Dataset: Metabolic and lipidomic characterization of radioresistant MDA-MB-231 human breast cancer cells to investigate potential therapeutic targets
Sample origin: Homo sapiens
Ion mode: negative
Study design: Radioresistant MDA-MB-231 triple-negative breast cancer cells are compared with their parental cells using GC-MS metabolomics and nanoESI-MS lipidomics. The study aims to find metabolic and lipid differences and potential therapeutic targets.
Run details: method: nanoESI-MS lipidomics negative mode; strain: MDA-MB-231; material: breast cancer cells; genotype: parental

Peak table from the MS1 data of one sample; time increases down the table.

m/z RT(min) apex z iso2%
1064.1 1.17 2.7e3 - -
1068.5 1.17 2.3e3 - -
609.4 1.17 4.9e3 - -
582.6 1.17 4.2e3 - -
626.1 1.17 2.9e3 - -
837.7 1.17 2.9e3 - -
808.0 1.17 4.7e3 - -
616.5 1.17 4.0e3 - -
1065.5 1.17 2.8e3 - -
510.4 1.17 2.8e3 - -
630.1 1.17 2.8e3 - -
759.4 1.17 4.5e3 - -
579.2 1.17 3.3e3 - -
551.2 1.17 3.2e3 - -
607.3 1.17 3.1e3 - -
634.2 1.17 2.6e3 - -
622.0 1.17 2.3e3 - -
578.2 1.18 5.3e3 - -
534.3 1.18 4.1e3 - -
861.6 1.18 4.0e3 - -
615.3 1.18 3.4e3 - -
600.0 1.18 3.0e3 - -
810.4 1.18 3.0e3 1 -
721.6 1.18 2.5e3 - -
635.1 1.18 2.4e3 - -
820.4 1.18 2.3e3 - -
608.7 1.18 5.4e3 - -
582.7 1.18 5.1e3 - -
590.1 1.18 4.6e3 - -
791.5 1.18 2.5e3 - -
830.2 1.18 2.5e3 - -
621.3 1.18 2.5e3 - -
568.5 1.18 4.9e3 - -
1014.5 1.18 2.3e3 - -
535.9 1.18 5.5e3 - -
509.1 1.18 4.6e3 - -
761.6 1.18 4.5e3 - -
632.9 1.18 3.3e3 - -
837.4 1.18 3.1e3 - -
551.6 1.18 2.7e3 1 -
619.0 1.18 2.4e3 - -
872.5 1.18 2.3e3 - -
747.8 1.18 4.4e3 - -
784.3 1.18 3.8e3 - -
758.9 1.18 3.5e3 - -
812.5 1.18 2.3e3 1 -
608.9 1.19 5.5e3 - -
748.6 1.19 4.8e3 1 -
582.3 1.19 4.6e3 - -
790.6 1.19 4.2e3 - -
580.5 1.19 3.9e3 - -
835.1 1.19 3.2e3 - -
833.4 1.19 2.9e3 - -
642.0 1.19 2.7e3 - -
581.1 1.19 2.6e3 - -
552.2 1.19 4.1e3 - -
569.2 1.19 2.6e3 - -
718.6 1.19 5.4e3 1 -
509.0 1.19 5.1e3 - -
538.1 1.19 4.6e3 - -
550.2 1.19 4.4e3 - -
581.1 1.19 3.4e3 - -
624.1 1.19 2.6e3 - -
607.5 1.19 3.2e3 - -
533.8 1.19 3.1e3 - -
792.4 1.19 2.6e3 - -
549.1 1.19 2.5e3 - -
631.7 1.19 2.4e3 - -
766.5 1.19 2.4e3 - -
873.6 1.19 2.3e3 - -
613.1 1.20 4.1e3 - -
591.1 1.20 3.1e3 - -
750.6 1.20 2.9e3 - -
789.4 1.20 5.6e3 - -
785.2 1.20 5.4e3 - -
576.1 1.20 4.0e3 - -
538.5 1.20 3.6e3 - -
1068.4 1.20 3.1e3 - -
622.1 1.20 2.9e3 - -
552.3 1.20 2.7e3 - -
838.5 1.20 2.5e3 - -
778.5 1.20 2.4e3 - -
745.7 1.20 2.4e3 - -
1053.3 1.20 2.3e3 1 -
864.6 1.20 4.3e3 - -
805.6 1.20 3.4e3 - -
540.2 1.20 3.2e3 1 -
597.0 1.20 3.1e3 - -
589.2 1.20 3.0e3 - -
1066.9 1.20 2.9e3 - -
1040.9 1.20 2.8e3 1 -
832.1 1.20 2.8e3 - -
746.6 1.20 2.3e3 - -
791.3 1.20 2.3e3 - -
560.6 1.20 5.5e3 - -
561.7 1.20 5.0e3 - -
883.5 1.20 3.6e3 - -
762.5 1.20 3.0e3 1 -
633.9 1.20 2.4e3 - -
858.5 1.20 2.4e3 - -
558.3 1.20 3.4e3 - -
576.3 1.20 3.3e3 - -
913.5 1.20 2.9e3 - -
626.1 1.20 2.8e3 - -
837.7 1.20 2.8e3 - -
1063.4 1.20 2.8e3 - -
619.1 1.20 2.7e3 - -
844.4 1.20 2.6e3 - -
591.4 1.20 2.3e3 - -
758.2 1.21 4.4e3 - -
626.0 1.21 2.9e3 - -
511.4 1.21 2.9e3 - -
591.0 1.21 2.9e3 - -
886.3 1.21 2.7e3 - -
808.1 1.21 5.7e3 - -
747.6 1.21 5.3e3 - -
593.2 1.21 4.0e3 - -
614.1 1.21 4.0e3 - -
806.4 1.21 3.1e3 - -
746.4 1.21 2.9e3 - -
862.6 1.21 2.5e3 - -
596.3 1.21 5.5e3 - -
538.6 1.21 3.6e3 - -
1041.6 1.21 2.6e3 - -
792.4 1.21 2.5e3 - -
540.3 1.21 2.8e3 - -
599.2 1.21 2.6e3 - -
1067.9 1.21 2.5e3 - -
889.7 1.21 3.0e3 - -
549.8 1.21 2.7e3 - -
1062.8 1.21 2.6e3 1 -
804.5 1.21 2.4e3 - -
732.2 1.21 2.3e3 - -
577.8 1.22 4.8e3 - -
615.3 1.22 3.4e3 - -
774.7 1.22 2.4e3 - -
575.1 1.22 2.2e3 - -
759.5 1.22 5.3e3 - -
567.6 1.22 3.9e3 - -
833.4 1.22 3.7e3 - -
790.1 1.22 3.4e3 - -
1064.5 1.22 2.4e3 - -
790.5 1.22 5.5e3 - -
585.6 1.22 4.8e3 - -
888.5 1.22 4.1e3 - -
834.4 1.22 3.3e3 - -
569.1 1.22 2.8e3 - -
773.5 1.22 2.8e3 - -
507.0 1.22 2.5e3 - -
859.4 1.22 2.4e3 - -
606.8 1.22 4.1e3 - -
816.3 1.22 3.6e3 1 -
774.5 1.22 2.7e3 - -
1039.7 1.22 2.3e3 - -
718.6 1.23 5.3e3 - -
567.0 1.23 4.0e3 - -
831.5 1.23 3.1e3 - -
821.6 1.23 3.0e3 - -
558.2 1.23 2.8e3 - -
750.7 1.23 2.7e3 - -
884.9 1.23 2.4e3 - -
635.6 1.23 2.4e3 - -
807.8 1.23 5.1e3 - -
511.3 1.23 4.3e3 - -
809.4 1.23 3.6e3 - -
776.6 1.23 3.4e3 - -
783.9 1.23 3.3e3 - -
642.1 1.23 2.9e3 - -
819.4 1.23 2.9e3 - -
577.2 1.23 2.9e3 - -
1064.0 1.23 2.8e3 1 -
1037.6 1.23 2.6e3 - -
578.1 1.23 5.2e3 - -
618.2 1.23 3.5e3 - -
861.6 1.23 3.5e3 - -
630.3 1.23 2.6e3 - -
648.2 1.23 2.4e3 - -
716.6 1.23 2.3e3 - -
587.4 1.23 5.6e3 - -
607.2 1.23 3.8e3 - -
837.5 1.23 3.3e3 - -
747.3 1.23 3.2e3 - -
591.2 1.23 3.0e3 - -
556.2 1.23 2.5e3 - -
845.4 1.23 2.4e3 1 -
773.7 1.23 2.3e3 - -
834.4 1.23 3.8e3 - -
762.6 1.23 3.0e3 - -
883.7 1.23 2.7e3 - -
812.4 1.23 2.7e3 - -
791.4 1.23 2.4e3 - -
552.5 1.23 2.2e3 - -
818.5 1.24 4.4e3 - -
509.5 1.24 3.4e3 - -
889.6 1.24 3.3e3 1 -
551.1 1.24 2.9e3 - -
805.8 1.24 2.7e3 - -
617.4 1.24 2.4e3 - -
1038.7 1.24 2.3e3 - -
588.8 1.24 4.0e3 - -
610.9 1.24 5.3e3 - -
807.1 1.24 4.8e3 - -
600.0 1.24 3.0e3 - -
1040.4 1.24 3.0e3 - -
806.9 1.24 2.7e3 - -
792.5 1.24 2.7e3 - -
1012.4 1.24 2.6e3 1 -
749.6 1.24 2.4e3 - -
561.6 1.24 5.3e3 - -
587.9 1.24 4.3e3 - -
538.4 1.24 4.1e3 - -
576.1 1.24 3.8e3 - -
820.5 1.24 2.6e3 - -
865.5 1.24 2.2e3 - -
1059.5 1.24 2.2e3 - -
790.4 1.24 4.2e3 - -
606.7 1.24 3.5e3 - -
609.2 1.25 5.6e3 - -
592.2 1.25 5.4e3 - -
595.6 1.25 3.4e3 - -
634.3 1.25 2.5e3 - -
719.6 1.25 3.2e3 - -
775.5 1.25 2.7e3 - -
859.6 1.25 2.4e3 - -
748.6 1.25 4.7e3 - -
597.3 1.25 3.3e3 - -
575.7 1.25 2.5e3 - -
591.2 1.25 2.4e3 - -
1060.4 1.25 2.4e3 - -
773.6 1.25 2.3e3 - -
611.3 1.25 4.8e3 - -
783.8 1.25 3.5e3 - -
746.5 1.25 2.8e3 - -
631.0 1.25 2.5e3 - -
718.6 1.26 5.6e3 - -
558.6 1.26 5.0e3 - -
887.2 1.26 3.4e3 - -
560.4 1.26 3.2e3 - -
790.0 1.26 3.1e3 - -
777.5 1.26 2.8e3 - -
539.8 1.26 2.8e3 - -
631.1 1.26 2.7e3 - -
533.1 1.26 2.3e3 - -
1036.7 1.26 2.3e3 - -
644.1 1.26 2.3e3 - -
580.2 1.26 4.3e3 - -
632.2 1.26 3.4e3 - -
644.3 1.26 2.8e3 - -
509.8 1.26 2.7e3 - -
600.5 1.26 2.7e3 - -
1041.5 1.26 2.7e3 - -
620.2 1.26 2.2e3 - -
617.1 1.26 3.6e3 - -
749.7 1.26 3.1e3 - -
509.0 1.26 4.6e3 - -
861.5 1.26 4.8e3 - -
805.5 1.26 4.0e3 - -
537.8 1.26 3.3e3 - -
808.1 1.27 5.6e3 - -
608.2 1.27 5.2e3 - -
588.9 1.27 3.5e3 - -
577.4 1.27 3.4e3 - -
1063.4 1.27 2.8e3 - -
623.2 1.27 2.6e3 - -
597.8 1.27 2.6e3 - -
610.6 1.27 4.9e3 - -
606.8 1.27 4.2e3 - -
640.0 1.27 3.4e3 - -
569.1 1.27 3.1e3 - -
600.1 1.27 2.9e3 - -
775.6 1.27 2.8e3 - -
885.1 1.27 2.6e3 - -
1014.5 1.27 2.5e3 1 -
830.4 1.27 2.5e3 - -
757.3 1.27 2.4e3 - -
836.2 1.27 2.3e3 - -
766.6 1.27 2.2e3 - -
632.2 1.27 3.1e3 - -
606.0 1.27 2.3e3 - -
583.2 1.27 5.3e3 - -
1067.7 1.27 3.3e3 1 -
819.4 1.27 3.2e3 - -
624.2 1.27 2.6e3 - -
863.0 1.27 2.3e3 - -
601.1 1.27 2.3e3 - -
813.5 1.27 2.2e3 - -
580.2 1.27 4.2e3 - -
557.0 1.27 4.1e3 - -
832.3 1.27 3.0e3 - -
1087.1 1.27 2.3e3 - -
634.3 1.27 2.3e3 - -
549.6 1.27 2.3e3 - -
1065.1 1.27 2.2e3 - -
595.4 1.28 4.9e3 - -
835.1 1.28 3.1e3 - -
631.2 1.28 3.0e3 - -
1067.4 1.28 2.8e3 - -
621.9 1.28 2.4e3 - -
764.5 1.28 2.4e3 - -
883.6 1.28 3.3e3 1 -
533.2 1.28 2.3e3 - -
607.5 1.28 2.2e3 - -
608.2 1.28 5.3e3 - -
748.6 1.28 4.9e3 - -
534.4 1.28 4.1e3 - -
590.1 1.28 4.0e3 - -
593.3 1.28 3.5e3 - -
783.9 1.28 3.0e3 - -
1065.7 1.28 2.9e3 - -
844.4 1.28 2.8e3 - -
1041.3 1.28 2.4e3 - -
577.2 1.28 2.4e3 - -
587.8 1.28 5.1e3 - -
511.1 1.28 4.4e3 - -
591.1 1.28 3.5e3 - -
831.4 1.28 2.8e3 - -
790.8 1.28 2.7e3 - -
722.6 1.28 2.7e3 - -
509.7 1.28 2.7e3 - -
581.9 1.28 2.5e3 - -
600.8 1.28 2.3e3 - -
873.5 1.28 2.3e3 - -
582.3 1.29 5.6e3 - -
818.4 1.29 4.8e3 1 -
539.1 1.29 4.6e3 - -
612.0 1.29 4.5e3 - -
576.1 1.29 3.7e3 - -
888.6 1.29 3.7e3 - -
833.7 1.29 3.3e3 - -
836.8 1.29 3.0e3 - -
640.1 1.29 2.8e3 - -
570.4 1.29 2.6e3 - -
812.3 1.29 2.5e3 - -
553.1 1.29 2.3e3 - -
807.8 1.29 5.5e3 - -
595.9 1.29 4.7e3 - -
511.3 1.29 3.8e3 - -
656.0 1.29 2.4e3 - -
1063.6 1.29 2.4e3 - -
567.2 1.29 4.3e3 - -
590.1 1.29 3.8e3 - -
750.6 1.29 2.5e3 - -
624.1 1.29 2.5e3 - -
611.6 1.29 3.9e3 - -
1066.3 1.29 3.4e3 - -
617.1 1.29 3.3e3 - -
628.2 1.29 2.3e3 - -
808.8 1.29 5.0e3 - -
835.7 1.29 4.7e3 - -
590.4 1.29 3.5e3 - -
832.7 1.29 2.5e3 - -
1064.4 1.29 2.4e3 - -
512.1 1.29 2.4e3 - -
1014.8 1.29 2.3e3 - -
612.3 1.30 5.4e3 - -
758.1 1.30 3.9e3 - -
807.1 1.30 3.7e3 - -
837.5 1.30 3.1e3 - -
806.3 1.30 2.8e3 - -
552.5 1.30 2.6e3 - -
642.1 1.30 2.5e3 - -
811.4 1.30 2.2e3 - -
615.6 1.30 4.1e3 - -
598.2 1.30 3.5e3 - -
567.7 1.30 3.4e3 - -
630.4 1.30 2.4e3 - -
548.9 1.30 2.3e3 - -
719.6 1.30 3.2e3 - -
600.0 1.30 2.8e3 - -
863.7 1.30 5.6e3 1 -
539.1 1.30 5.0e3 - -
582.7 1.30 4.3e3 - -
533.0 1.30 2.3e3 - -
747.5 1.30 5.5e3 - -
834.4 1.30 3.5e3 - -
889.6 1.30 3.2e3 1 -
634.6 1.30 2.3e3 - -
608.9 1.31 5.5e3 - -
560.7 1.31 5.4e3 - -
748.6 1.31 4.6e3 - -
626.3 1.31 3.3e3 1 -
606.1 1.31 2.7e3 - -
512.1 1.31 2.4e3 - -
830.5 1.31 2.4e3 - -
785.0 1.31 4.8e3 - -
831.6 1.31 3.2e3 - -
1068.5 1.31 2.9e3 - -
606.3 1.31 2.5e3 - -
859.6 1.31 2.3e3 - -
808.9 1.31 4.1e3 - -
551.1 1.31 3.8e3 - -
510.8 1.31 3.7e3 - -
722.6 1.31 2.7e3 - -
1012.5 1.31 2.5e3 - -
641.2 1.31 2.2e3 - -
567.2 1.31 4.2e3 - -
859.5 1.31 2.7e3 - -
783.3 1.31 2.6e3 - -
874.9 1.31 2.6e3 - -
617.9 1.31 2.5e3 - -
